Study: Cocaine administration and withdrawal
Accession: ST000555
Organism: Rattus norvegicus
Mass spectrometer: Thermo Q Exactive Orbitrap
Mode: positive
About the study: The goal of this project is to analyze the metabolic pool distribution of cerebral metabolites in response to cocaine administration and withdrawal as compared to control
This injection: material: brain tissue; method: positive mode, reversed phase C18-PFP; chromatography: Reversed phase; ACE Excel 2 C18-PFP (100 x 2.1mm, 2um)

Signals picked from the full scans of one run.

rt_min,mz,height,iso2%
4.11,831.4,3.0e4,-
4.11,911.6,2.9e4,-
4.11,855.2,2.8e4,-
4.11,982.1,2.7e4,-
4.11,765.8,2.6e4,-
4.11,861.2,2.6e4,-
4.11,643.5,1.0e5,-
4.11,975.4,9.5e4,-
4.11,874.6,5.1e4,-
4.11,915.4,4.4e4,-
4.11,894.8,4.4e4,-
4.11,873.5,4.3e4,-
4.11,894.0,4.1e4,-
4.11,849.3,3.9e4,-
4.11,417.9,3.9e4,-
4.11,818.3,3.2e4,-
4.11,890.9,3.0e4,-
4.11,429.4,3.0e4,-
4.11,832.3,3.0e4,-
4.11,980.6,2.9e4,-
4.11,423.6,2.8e4,-
4.11,830.8,2.8e4,-
4.12,908.2,8.8e4,-
4.12,975.9,6.5e4,-
4.12,426.4,4.8e4,16
4.12,436.5,4.0e4,-
4.12,929.6,3.9e4,-
4.12,645.6,3.3e4,-
4.12,833.4,3.0e4,-
4.13,747.5,2.7e4,-
4.13,914.3,2.7e4,-
4.13,851.3,2.7e4,-
4.13,729.9,6.0e4,-
4.13,735.3,5.3e4,-
4.13,899.8,2.7e4,-
4.14,451.4,6.0e4,-
4.14,444.1,4.9e4,-
4.14,346.2,4.9e4,-
4.14,445.1,4.0e4,-
4.14,438.4,3.5e4,-
